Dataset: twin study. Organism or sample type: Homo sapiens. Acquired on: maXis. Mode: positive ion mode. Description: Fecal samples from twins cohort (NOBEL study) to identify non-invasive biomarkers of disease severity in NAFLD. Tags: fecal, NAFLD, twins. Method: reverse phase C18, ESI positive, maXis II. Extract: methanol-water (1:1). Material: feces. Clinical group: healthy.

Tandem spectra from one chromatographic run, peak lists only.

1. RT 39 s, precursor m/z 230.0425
86.0991 11
96.0893 6
126.0812 5
136.0780 5
137.0916 5
141.9539 6
151.0384 5
163.0270 6
167.0756 5
178.1097 6
178.9973 5
180.9997 5
183.1128 4
188.0348 11
202.0112 5
205.9381 5
211.0648 5
211.0990 5
215.0351 6
217.9877 6
228.1142 7
230.0431 100

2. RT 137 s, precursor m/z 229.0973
100.0748 5
110.0731 8
113.0224 5
113.0605 5
115.0551 8
130.0540 8
133.1049 6
171.0665 4
171.0933 4
175.0125 6
178.0883 5
181.0799 4
182.1099 5
183.0932 12
183.1535 5
184.0892 4
184.1390 8
188.0686 4
213.1083 5
226.0936 8
226.1534 6
229.0984 100

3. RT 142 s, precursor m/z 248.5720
78.0298 15
80.0484 13
105.8976 12
106.0299 15
118.0650 8
124.0415 100
125.0456 8
131.0873 10
142.9729 8
147.0000 8
149.1091 11
182.9544 9
192.0598 10
198.0378 14
203.0685 12
227.0857 8
231.1162 10

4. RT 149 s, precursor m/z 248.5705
79.0356 3
81.0320 3
95.0812 3
96.0442 3
106.0286 37
107.0501 4
109.0288 3
120.0817 5
122.0077 3
124.0388 100
125.0401 10
125.0948 3
135.1234 5
149.0714 3
184.1030 3
187.0534 4
195.1294 5
204.0967 4
223.1561 3
232.0656 3
238.0946 3
240.1210 3

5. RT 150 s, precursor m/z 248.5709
106.0278 28
124.0385 100
125.0443 16
133.0726 10
145.0187 9
153.0636 12
157.0562 14
157.1078 9
190.1076 11
194.1319 10
201.1669 14
202.1177 10
208.1302 10
216.1183 10
220.0824 10
226.0978 10
227.0511 10
228.0746 10
229.0542 10
235.8096 10
240.1540 10
246.1755 16

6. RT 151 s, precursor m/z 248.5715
78.0343 6
106.0247 13
121.0630 11
124.0387 100
125.0426 8
128.0622 12
148.9622 9
164.1510 11
166.0462 13
167.0725 7
168.0270 10
171.0842 8
176.0994 9
185.0661 8
187.0546 9
209.0257 12
238.0815 8
242.0878 9

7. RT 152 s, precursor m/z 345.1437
79.0516 14
86.0986 18
120.0823 17
137.0602 12
139.1240 17
153.0778 17
163.0784 14
183.0966 14
185.1652 24
204.0771 14
215.1132 13
217.1276 17
229.1531 13
236.1051 14
238.0329 15
264.1189 15
280.1406 18
300.1822 14
326.1980 13
329.2068 14
343.1680 36
345.1467 100

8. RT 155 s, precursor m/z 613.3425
86.0952 12
107.0836 6
129.1014 5
130.0575 5
147.0741 5
167.0795 6
209.1754 6
219.0525 6
225.1283 6
235.0789 7
244.1253 9
281.1030 5
307.1159 7
309.0482 5
312.1904 5
329.1453 5
359.1217 6
491.2180 5
565.3425 5
570.5786 5
610.2717 5
613.3394 100

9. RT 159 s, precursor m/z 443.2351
86.0962 8
87.0440 5
89.0612 9
120.0712 7
121.0876 6
126.0378 5
155.1036 9
161.0867 5
166.1020 9
183.1483 7
242.1561 5
261.1300 8
295.1609 8
345.1367 5
347.1725 7
352.6872 6
378.1461 6
405.1341 5
440.7274 13
441.2306 10
441.2880 6
443.2357 100

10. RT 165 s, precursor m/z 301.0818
78.0318 14
86.0981 4
89.0584 5
104.0422 4
106.0278 47
107.0322 7
124.0391 100
125.0405 15
130.0918 4
141.0230 5
157.0798 4
203.1173 4
209.1222 5
225.0675 5
229.1333 4
229.1535 4
240.0652 4
281.1518 5
281.2443 5
294.0658 5
299.2056 8
301.0826 42

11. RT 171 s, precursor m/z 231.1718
86.0605 4
93.0664 9
96.0792 4
100.0761 7
116.0713 5
120.0746 4
121.0995 4
128.0656 7
130.0937 4
134.0940 4
141.0578 6
145.1023 5
151.0709 4
155.0936 4
159.1111 4
162.1249 6
193.1474 9
206.1665 6
215.1808 6
222.1663 100
223.1747 4
231.1734 5

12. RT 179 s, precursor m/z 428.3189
86.0944 6
95.0719 6
97.0644 7
99.0413 9
99.0800 5
100.0722 16
107.0870 6
128.0698 25
130.0659 6
131.0857 6
168.0744 7
209.1556 5
226.0657 6
296.0605 7
305.0909 6
309.1552 6
373.1236 6
395.1589 11
400.0499 6
412.1599 6
414.2593 6
428.3131 100

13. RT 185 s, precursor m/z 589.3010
163.0884 8
299.1401 15
303.1382 10
316.1403 9
316.1740 12
318.1601 9
331.1663 10
333.1810 47
334.1845 17
345.1844 12
346.1916 81
347.1935 29
348.2031 26
392.1984 20
393.1966 10
406.2163 19
420.2263 9
464.2189 88
465.2311 51
466.2239 19
467.2363 11
589.3065 100

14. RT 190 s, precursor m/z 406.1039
78.0330 10
80.0483 2
106.0278 72
107.0306 5
124.0387 100
125.0408 6
229.0611 4
406.1035 73

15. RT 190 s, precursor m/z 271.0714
78.0355 17
81.0534 7
96.0501 8
97.0590 7
105.9566 10
106.0290 37
122.1022 6
124.0393 100
126.0434 11
128.0470 11
135.0756 9
230.0519 9
250.1191 6
261.1319 7

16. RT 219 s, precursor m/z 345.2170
117.0577 4
118.0629 3
119.0844 3
147.0483 3
161.0691 3
161.1295 3
184.0753 4
185.0740 3
186.0758 3
187.0882 3
190.0507 4
200.0875 3
205.0655 3
210.0740 3
216.0609 5
219.0800 4
284.2108 5
285.1974 26
287.2058 4
289.1556 3
328.1959 5
345.2191 100

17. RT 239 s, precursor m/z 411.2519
131.0842 5
180.1007 6
205.9834 5
241.1485 10
298.2722 5
317.2136 10
322.3218 4
327.1601 4
334.0460 10
368.9872 5
371.2713 6
389.2173 12
409.2015 7
411.2543 100

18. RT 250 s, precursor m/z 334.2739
84.0792 6
91.0550 6
119.0843 13
121.1001 7
133.0639 8
147.1062 8
149.1304 10
161.1326 6
171.1147 6
173.0972 11
179.1457 5
187.1470 8
192.0780 11
218.1332 8
249.1047 6
257.2373 11
278.1670 6
278.2291 8
295.7681 6
295.9872 6
318.2934 7
334.2767 100

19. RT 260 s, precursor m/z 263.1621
180.0213 11
188.9779 8
197.0467 9
226.1272 8
239.1327 7
253.1497 18
261.3286 7
263.1616 100

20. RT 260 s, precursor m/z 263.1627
133.0764 5
172.0888 11
197.9532 8
234.0939 9
242.0688 4
244.1403 6
253.1472 37
253.2969 8
254.1494 13
263.1603 100

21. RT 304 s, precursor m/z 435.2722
86.0949 7
124.0684 6
172.0309 6
173.0205 10
182.0538 15
214.0447 12
266.1605 8
295.1489 8
337.2187 7
337.2606 7
347.1812 100
348.1805 14
357.2418 9
361.1986 9
365.1116 7
375.2563 14
412.8139 7
417.2622 10
417.4747 8
418.2578 10
433.2562 13
435.2714 45

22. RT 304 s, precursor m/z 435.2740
125.0191 15
182.0529 36
183.0579 8
195.0499 14
195.0620 16
195.0900 13
214.0448 40
266.1520 37
267.1569 18
281.1346 9
295.1486 32
298.1444 9
299.1627 8
333.2373 9
347.1862 100
348.1825 16
390.2417 9
417.2604 59
418.2627 19
433.2597 60
433.3278 10
435.2732 93

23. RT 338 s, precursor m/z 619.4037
84.0511 2
121.0856 2
149.1373 2
185.1355 2
204.0033 2
229.9189 2
270.1446 2
276.1415 2
278.1687 2
299.0545 2
313.1635 2
351.3399 2
497.3650 2
502.1697 2
512.4608 2
533.2142 2
561.3932 28
562.3677 2
562.4159 4
563.4036 2
599.4340 2
619.4039 100

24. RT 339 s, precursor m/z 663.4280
95.0881 5
98.9863 5
116.9197 4
123.0410 4
152.0507 4
179.7944 5
291.1660 4
297.1391 6
324.1434 4
343.2260 5
365.1317 4
367.4421 4
379.9379 4
389.1744 4
389.2243 5
518.8452 5
605.3477 4
605.4202 43
606.4252 16
660.3621 7
660.5345 4
663.4256 100

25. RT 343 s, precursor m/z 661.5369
95.0459 4
142.0703 3
148.0474 5
149.0135 3
254.1148 3
262.1799 3
295.1094 4
321.2395 100
322.2419 18
324.1516 3
327.0938 3
329.1517 4
339.2145 3
339.2918 3
363.2873 21
364.2890 5
451.2203 3
545.3055 3
563.3019 4
580.2404 3
640.4447 4
658.4969 5

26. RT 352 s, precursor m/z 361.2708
142.0844 6
148.0725 13
250.1608 9
336.2455 10
336.8872 7
358.7560 13
361.2730 100

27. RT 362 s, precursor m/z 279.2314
81.0685 11
95.0832 9
123.0781 4
124.1208 5
137.1287 5
145.0968 4
165.1251 4
167.1483 7
173.1270 5
179.1455 8
209.1543 11
219.1094 5
223.1718 8
243.2142 8
245.2332 5
248.1608 5
261.2225 4
262.2237 7
263.0921 4
263.2366 4
277.1016 4
279.2339 100

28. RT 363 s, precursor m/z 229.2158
79.0537 13
81.0688 8
83.0839 7
85.0971 21
89.0603 14
90.0648 10
95.0871 10
97.1004 12
117.0868 11
118.0956 15
118.9705 8
135.0748 8
149.1160 9
167.1450 10
171.0900 12
174.0131 7
191.1735 10
195.1364 8
205.0205 7
209.1882 8
211.2054 9
229.2178 100

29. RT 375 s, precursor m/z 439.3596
83.0934 11
93.0686 11
107.0890 21
109.1025 16
119.0859 13
121.1064 15
135.1095 23
147.1147 20
173.1373 17
175.1475 15
177.1590 21
189.1646 60
191.1816 78
193.2025 13
201.1628 33
203.1801 100
204.1857 24
205.1957 47
221.1932 26
232.2260 12
249.1911 40
281.2391 14

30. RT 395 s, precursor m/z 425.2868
120.0804 18
123.1176 7
287.2018 6
295.1580 5
304.2798 9
312.1277 6
339.2288 7
383.3259 8
423.1747 6
425.2881 100

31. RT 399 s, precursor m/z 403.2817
129.1027 6
133.0623 4
184.2040 6
223.1691 5
297.2836 3
323.2672 6
325.1745 6
338.2553 5
401.2394 5
401.2639 6
401.2992 9
401.3587 6
403.2812 100

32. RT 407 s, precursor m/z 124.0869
123.0265 7
123.0921 10
124.0380 28
124.0867 100

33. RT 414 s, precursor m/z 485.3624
80.9492 6
83.0892 7
121.0612 6
174.9657 4
179.0597 6
187.0762 5
200.0715 5
209.1212 6
209.1860 7
221.1073 4
249.1433 4
297.1244 4
304.2513 7
313.2724 5
350.1400 6
368.2040 4
407.1461 6
464.4023 6
482.3553 5
482.4560 8
483.3738 10
485.3612 100

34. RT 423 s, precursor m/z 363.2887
107.0804 5
122.0670 6
131.0870 3
136.1149 2
150.0923 3
151.1109 3
179.0661 3
184.8935 3
235.1306 5
253.0061 3
278.9237 3
281.1063 3
284.2489 3
303.1133 7
305.2409 5
317.1724 3
321.2253 6
344.2315 4
346.0418 3
357.2246 3
361.3073 3
363.2879 100

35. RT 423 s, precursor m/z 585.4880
86.0938 6
95.0806 7
153.9924 6
161.0886 7
162.0632 6
165.0913 7
178.0767 7
199.0706 7
208.0617 7
303.2681 9
336.1920 6
345.1809 6
363.2357 6
375.2282 6
442.2892 7
446.3342 7
514.3798 6
519.7020 7
567.4814 6
570.4320 6
582.3458 7
585.4882 100

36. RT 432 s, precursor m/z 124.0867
90.4824 10
124.0864 100

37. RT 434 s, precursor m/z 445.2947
85.1038 10
95.0854 8
121.0644 10
135.1151 6
147.1039 8
151.0135 9
165.0954 13
181.0654 7
219.1040 8
231.1355 5
243.0635 8
251.0832 13
252.9747 7
277.1039 9
333.1881 6
385.2713 19
386.2744 6
443.3329 6
445.2973 100

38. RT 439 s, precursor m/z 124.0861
123.0783 11
124.0284 10
124.0423 11
124.0854 100

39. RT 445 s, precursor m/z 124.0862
123.0891 8
123.9680 8
124.0420 11
124.0874 100

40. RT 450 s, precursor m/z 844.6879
93.0724 2
157.0819 3
264.2679 14
265.2714 3
270.2850 3
282.2816 20
300.2934 8
301.2975 4
388.3727 3
424.3734 3
646.6229 9
647.6093 3
664.6290 27
665.6368 10
681.9935 3
682.6381 100
683.6406 46
683.7573 4
684.6486 6
840.6523 18
841.6560 20
842.6578 4

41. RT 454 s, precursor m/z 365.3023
80.0835 6
81.0683 16
130.0604 9
150.0251 15
191.0699 9
221.2411 11
271.2479 14
285.2544 11
305.0335 15
363.2595 15
365.3036 100

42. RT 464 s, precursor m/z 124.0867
124.0365 14
124.0865 100

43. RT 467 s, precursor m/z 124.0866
83.0531 4
124.0864 100

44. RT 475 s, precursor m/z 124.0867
84.0543 4
124.0857 100

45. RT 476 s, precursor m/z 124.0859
123.0704 15
123.0987 7
124.0853 100

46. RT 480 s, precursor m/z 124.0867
83.0594 10
124.0848 100

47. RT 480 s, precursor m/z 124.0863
83.0605 11
124.0863 100

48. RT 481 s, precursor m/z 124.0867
83.0583 6
124.0868 100

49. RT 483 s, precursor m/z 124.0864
123.0834 12
123.9614 11
124.0379 12
124.0844 100

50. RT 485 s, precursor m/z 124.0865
83.0592 12
124.0859 100

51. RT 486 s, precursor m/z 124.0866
81.0701 6
83.0603 5
108.0616 4
124.0884 100

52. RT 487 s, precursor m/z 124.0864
84.0557 5
124.0851 100

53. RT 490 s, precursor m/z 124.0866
83.0597 5
124.0866 100

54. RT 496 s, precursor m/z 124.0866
123.0932 12
123.9579 4
124.0401 6
124.0871 100

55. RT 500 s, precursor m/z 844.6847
81.0701 4
135.1157 3
161.1329 3
262.2522 9
263.2334 3
263.2593 3
280.2641 10
298.2706 8
299.2774 2
316.2775 2
646.6140 12
647.6212 4
664.6263 37
665.6298 13
682.6367 100
683.6402 51
684.6334 8
685.6609 5
841.9203 5
842.2722 3
842.6024 2
842.9158 2

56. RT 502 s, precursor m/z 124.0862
123.0913 21
123.9717 8
124.0391 7
124.0857 100

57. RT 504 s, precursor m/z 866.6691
110.0593 2
134.0995 2
161.1293 2
199.9181 2
271.1640 2
283.0948 2
291.1667 3
313.2753 3
359.2515 2
439.7823 2
501.4259 2
510.3063 2
603.4320 2
654.6439 2
659.5546 2
692.6464 2
704.6053 3
823.5507 3
833.6530 2
848.6575 2
863.7536 2
866.6726 100

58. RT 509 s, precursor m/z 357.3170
92.0533 3
95.0916 6
107.0480 3
109.0930 5
119.0532 5
121.0660 8
127.0538 3
131.0415 4
135.1063 4
163.1397 7
171.0914 2
172.0992 5
177.0871 5
210.9151 4
213.1612 2
217.1651 3
245.1914 4
323.1318 3
340.2950 5
355.2578 5
355.3109 39
357.3162 100

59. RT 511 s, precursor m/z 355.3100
118.0671 2
127.0641 2
129.0576 2
143.0640 2
158.0832 11
159.0895 7
160.0850 2
161.1354 3
171.0941 12
172.0985 7
182.0931 2
185.1043 2
198.0890 2
241.1531 2
279.2678 2
283.2100 1
355.3124 100

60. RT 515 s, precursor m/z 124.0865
83.0586 9
124.0862 100

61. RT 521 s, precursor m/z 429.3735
91.0544 3
135.0792 5
149.0975 6
159.1149 4
163.1102 9
165.0916 51
166.0959 6
175.1140 5
177.0903 6
189.0906 4
189.1277 3
191.1080 11
192.1127 3
201.1360 4
205.1224 7
219.1378 15
275.1942 4
303.2323 4
374.3145 3
411.3682 6
427.3078 4
429.3751 100

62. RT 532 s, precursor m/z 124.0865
107.0592 5
124.0865 100

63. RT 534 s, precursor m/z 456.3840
120.0758 1
123.0444 1
148.0760 5
149.0583 3
149.0811 1
153.0456 1
174.0947 1
175.0943 1
177.0762 1
186.9877 2
187.0399 8
188.0354 1
189.0443 1
190.0871 13
190.1343 1
191.0923 6
197.0462 1
239.0750 2
371.2998 1
453.3499 2
454.3308 10
456.3831 100
